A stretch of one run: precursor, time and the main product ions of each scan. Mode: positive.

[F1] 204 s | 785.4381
149.966:12,162.056:13,185.165:13,226.118:12,267.105:13,310.211:26,327.210:14,328.222:23,342.126:14,359.156:100,360.157:13,361.154:14,417.054:16,445.789:14,459.234:15,466.150:13,569.212:13,750.519:19

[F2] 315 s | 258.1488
102.072:16,146.057:16,154.062:18,156.082:18,158.063:50,159.071:15,168.079:24,170.091:14,172.077:19,175.062:25,183.069:39,184.074:100,185.079:43,188.068:23,198.091:64,207.030:17,212.108:15,258.151:23

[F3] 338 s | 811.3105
135.005:8,175.036:8,184.073:9,185.219:9,244.134:10,298.209:9,365.156:8,391.933:10,425.135:100,426.137:32,427.139:29,461.189:10,509.897:10,534.872:8,572.998:8,574.865:9,655.105:9,724.745:8

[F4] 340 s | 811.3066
107.964:10,184.073:7,184.168:8,188.963:8,210.974:8,231.063:8,312.221:8,319.137:7,344.986:9,347.227:10,373.066:7,409.161:16,410.156:14,425.136:100,426.140:24,587.608:7,659.013:7,698.306:7

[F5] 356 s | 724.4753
102.095:12,155.068:14,191.075:12,241.050:12,274.975:11,285.961:14,312.197:11,358.926:11,383.069:12,388.782:11,410.845:11,437.196:100,438.199:42,439.191:12,447.254:11,478.819:15,514.157:11,568.979:14

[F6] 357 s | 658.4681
118.849:11,119.081:21,120.096:12,144.109:9,244.263:100,245.265:21,247.112:10,259.937:9,273.267:12,379.974:10,380.800:10,386.192:16,431.904:9,437.194:24,439.185:11,482.751:9,484.324:9,599.279:10

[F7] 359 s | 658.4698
88.925:10,119.086:10,192.223:14,200.890:10,244.261:100,244.309:13,245.270:25,247.040:11,359.243:11,382.186:10,418.866:11,437.188:28,438.265:11,521.148:10,529.149:10,569.069:10,618.928:11,631.044:11

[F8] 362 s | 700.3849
119.081:3,152.953:3,157.089:3,174.051:3,184.075:6,184.168:4,212.114:3,266.923:3,270.194:3,286.180:100,286.273:4,287.183:28,288.187:4,288.282:3,324.945:3,437.192:12,438.195:7,609.033:3

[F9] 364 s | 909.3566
380.067:4,391.052:4,407.492:5,415.196:4,437.192:100,438.141:4,438.194:31,439.211:10,453.160:4,491.128:6,494.130:4,495.150:13,496.152:4,497.157:8,499.158:14,499.287:6,500.162:4,745.892:5

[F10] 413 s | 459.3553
138.045:4,164.067:6,184.011:6,231.096:4,241.087:4,250.250:4,274.909:6,278.925:5,286.153:4,288.323:8,290.965:4,305.096:6,305.267:5,343.308:5,361.031:5,384.116:4,454.396:4,459.355:100

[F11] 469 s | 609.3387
125.030:12,130.984:16,184.071:16,201.068:11,251.119:13,260.043:11,263.132:13,282.232:11,314.332:12,379.160:12,386.188:11,417.256:13,425.403:18,438.385:11,439.392:19,493.380:13,577.465:13,609.335:100

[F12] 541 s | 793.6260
87.045:6,108.041:6,109.095:6,123.113:8,124.999:9,136.081:5,184.072:100,185.077:22,221.176:9,236.159:24,250.176:23,282.028:5,334.307:9,496.340:6,605.552:17,606.551:5,736.546:6,790.621:6

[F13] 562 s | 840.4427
184.073:100,187.111:20,208.001:30,297.268:20,305.980:24,482.138:20,577.517:24,643.515:25,777.562:19,777.599:21,778.604:27,780.575:19,781.576:22,804.411:24,823.493:22,836.557:21,837.705:27,838.677:25

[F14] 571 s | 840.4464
133.081:14,184.073:100,261.169:12,264.282:12,305.991:14,466.150:16,484.154:12,540.173:15,541.179:13,577.526:15,580.532:16,585.456:12,758.573:12,778.593:12,779.402:16,780.606:12,837.676:21,838.655:16

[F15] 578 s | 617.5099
86.102:17,101.059:18,133.080:16,177.108:15,229.054:14,261.252:15,268.099:14,314.268:15,315.273:18,329.241:29,337.224:16,367.291:14,461.303:16,574.515:17,615.459:28,615.580:49,615.664:21,617.511:100

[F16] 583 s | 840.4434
86.100:12,89.054:12,117.088:15,146.980:23,184.072:100,227.918:11,245.924:12,264.266:15,305.978:15,361.263:12,492.158:22,509.156:14,540.170:12,541.183:12,577.513:15,656.587:12,779.599:13,781.590:14

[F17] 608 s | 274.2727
78.901:14,120.079:13,128.047:15,130.061:13,133.103:14,146.058:26,147.064:13,148.082:14,150.092:16,172.089:13,175.063:100,176.065:28,180.209:14,188.076:13,202.103:13,256.271:16,272.166:22,274.272:18

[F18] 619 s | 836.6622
86.091:16,117.094:16,118.086:16,180.125:16,183.812:22,184.070:63,184.098:14,185.071:29,208.011:14,218.146:14,233.170:21,322.292:15,396.333:16,493.380:15,577.522:21,725.623:15,780.555:19,836.664:100

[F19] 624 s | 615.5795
101.068:15,102.092:12,117.090:15,157.129:14,162.049:12,175.130:14,210.879:14,231.205:14,257.243:13,297.074:13,300.059:20,341.220:18,395.186:16,574.584:12,613.264:12,613.515:14,613.650:14,615.585:100

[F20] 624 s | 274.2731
92.982:14,99.067:13,106.083:15,108.086:15,135.116:15,146.060:18,147.068:24,148.071:15,175.062:100,176.064:15,177.066:12,186.085:15,188.071:28,200.071:15,202.082:13,221.154:13,233.153:12,274.276:21

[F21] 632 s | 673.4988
107.086:19,110.105:19,111.047:17,115.053:21,119.084:19,138.029:22,155.102:19,157.121:25,191.106:20,191.892:20,201.107:17,331.250:19,332.318:18,454.375:20,550.468:18,613.401:20,671.484:26,673.502:100

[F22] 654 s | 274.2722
84.989:11,103.059:14,118.068:10,119.079:16,146.036:14,146.059:26,147.066:28,171.971:12,175.063:100,175.096:11,176.067:23,177.069:10,188.067:22,190.111:15,191.091:13,202.084:22,215.129:14,234.076:12

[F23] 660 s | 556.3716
87.041:48,133.082:100,161.076:51,175.134:54,204.135:62,242.853:44,243.948:42,262.102:46,322.013:68,345.163:41,385.153:42,405.175:67,417.366:48,503.833:45,513.242:45,554.294:51,554.555:74,556.370:53

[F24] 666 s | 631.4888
89.054:13,95.083:12,163.070:13,217.011:14,239.127:15,247.159:12,264.268:13,293.207:12,308.990:12,319.225:14,320.231:12,328.292:13,353.268:14,357.067:12,411.195:13,629.468:22,629.568:14,631.492:100

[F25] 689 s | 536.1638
147.065:48,149.044:51,150.046:16,221.080:19,239.096:21,281.049:75,281.291:18,282.049:32,282.277:100,283.051:16,283.278:18,299.062:67,299.305:21,300.057:20,301.062:24,327.964:15,344.976:48,416.033:20

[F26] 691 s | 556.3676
86.094:45,87.045:56,120.967:45,123.121:51,132.096:56,158.960:48,193.144:55,226.943:45,241.274:45,242.938:49,252.133:57,254.249:45,264.263:100,265.270:45,437.206:48,491.343:46,553.665:49,554.561:72

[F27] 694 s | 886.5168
87.042:28,119.084:43,133.061:13,176.065:14,199.111:15,242.849:15,281.139:15,427.251:100,428.250:43,534.333:14,573.312:14,574.316:14,618.527:13,739.346:13,762.514:14,841.467:19,843.016:16,886.512:17

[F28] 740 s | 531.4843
106.969:14,111.041:11,135.048:11,151.085:14,158.019:13,158.957:12,180.992:14,190.918:13,226.946:11,231.077:15,240.115:16,259.910:11,266.113:11,279.326:11,313.183:12,316.789:12,528.542:18,531.484:100

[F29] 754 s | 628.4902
99.089:5,111.121:6,117.089:6,155.139:5,157.050:6,212.026:5,223.942:5,245.228:5,282.285:6,301.123:5,313.275:11,338.266:5,560.500:100,561.505:32,562.505:9,575.491:6,625.637:6,626.348:6

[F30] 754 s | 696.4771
80.946:7,87.042:8,131.066:9,203.129:16,249.239:7,251.113:7,260.165:7,280.961:8,354.073:9,369.362:10,437.196:9,560.501:100,560.584:7,561.504:27,562.509:17,639.492:8,693.444:7,694.630:21

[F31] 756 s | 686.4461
89.056:10,121.103:11,149.069:10,178.150:11,233.025:13,303.207:13,316.302:13,326.322:13,327.857:11,426.168:10,476.837:11,560.501:100,561.507:38,561.662:10,642.607:12,660.637:10,683.561:10,684.605:11

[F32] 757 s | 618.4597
82.946:11,101.073:12,110.075:10,119.044:11,133.083:10,149.137:11,174.129:11,191.006:14,262.253:10,264.272:13,338.346:10,362.334:11,434.199:10,560.502:100,561.501:36,561.572:10,615.579:16,616.576:16

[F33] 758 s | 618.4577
80.944:9,82.945:9,97.117:11,174.108:11,178.973:9,215.175:14,226.043:10,230.826:12,260.167:11,390.252:9,422.126:9,475.218:9,475.682:12,560.500:100,561.505:26,562.507:11,615.532:10,615.578:14

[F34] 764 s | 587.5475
138.052:11,162.998:12,174.102:14,177.116:17,181.115:13,195.115:15,200.124:13,216.924:10,219.062:10,255.230:11,257.263:17,263.977:10,265.157:12,283.173:11,425.397:11,443.133:12,529.998:10,587.549:100

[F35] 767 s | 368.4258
80.946:13,82.045:11,90.978:11,126.970:9,126.985:6,162.076:10,165.051:12,199.125:12,227.115:8,295.158:10,307.169:9,324.323:23,324.379:9,325.333:10,336.076:7,368.423:100

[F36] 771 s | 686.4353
104.069:5,161.135:5,189.084:5,221.108:5,221.158:6,331.338:5,418.993:5,431.075:5,497.274:8,552.334:6,553.325:7,554.327:5,554.359:5,610.406:6,665.443:7,666.468:6,684.587:5,686.435:100

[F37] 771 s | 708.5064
184.076:13,216.919:14,227.197:16,287.261:14,439.216:13,495.261:43,496.263:17,498.932:14,502.598:14,551.327:91,552.324:25,553.326:19,607.388:100,608.387:43,609.401:16,663.451:49,664.452:54,665.462:17

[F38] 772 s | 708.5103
107.082:8,184.073:10,290.937:7,363.167:8,439.208:12,495.267:64,496.265:23,515.495:7,550.583:8,551.327:57,551.408:11,552.330:14,607.390:87,608.393:42,609.400:22,663.450:100,664.460:30,665.451:9

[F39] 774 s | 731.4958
87.042:8,184.074:10,226.952:5,235.163:6,385.871:5,417.269:5,551.340:5,561.497:5,607.397:7,617.509:5,663.453:8,685.440:11,686.437:100,686.532:10,687.445:78,688.448:31,689.432:11,727.472:5

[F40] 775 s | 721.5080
60.957:5,87.044:4,95.085:6,184.073:4,265.252:7,294.997:4,495.267:5,551.330:10,577.523:17,578.523:15,579.523:6,591.486:5,606.575:6,607.406:5,663.450:10,666.478:4,685.433:100,686.441:4

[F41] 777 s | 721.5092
111.117:6,233.171:6,495.268:5,496.263:6,551.331:8,552.333:6,577.523:14,578.525:9,579.530:5,589.572:4,607.391:7,608.397:6,663.449:11,664.460:4,666.477:4,685.436:100,685.539:4,686.443:8

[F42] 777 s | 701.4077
86.097:13,87.040:13,125.000:16,141.158:11,159.797:13,175.130:10,184.073:100,189.075:13,341.193:12,452.289:11,457.261:13,465.258:13,514.220:10,529.012:13,607.390:11,633.534:10,647.420:11,701.407:25

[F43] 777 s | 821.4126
80.943:15,116.076:22,153.103:15,155.130:16,156.137:21,157.091:14,157.119:22,157.137:17,158.103:17,158.964:15,162.103:19,163.097:32,184.069:16,216.936:19,592.510:17,597.403:20,685.431:100,686.440:43

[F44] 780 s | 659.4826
80.959:4,233.174:3,277.221:3,383.137:14,386.438:5,418.248:4,431.128:4,439.203:24,495.265:100,495.336:9,495.352:8,496.269:5,551.328:62,552.341:12,591.495:4,595.484:4,607.394:28,657.182:3

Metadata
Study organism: Homo sapiens
Acquired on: maXis
Preparation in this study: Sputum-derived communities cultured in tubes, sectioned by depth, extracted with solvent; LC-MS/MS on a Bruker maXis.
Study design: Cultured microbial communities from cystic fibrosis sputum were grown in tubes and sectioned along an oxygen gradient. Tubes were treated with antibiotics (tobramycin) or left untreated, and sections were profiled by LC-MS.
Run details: material: sputum culture section
Data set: 3D WinCF Tubes
Tags: cystic fibrosis
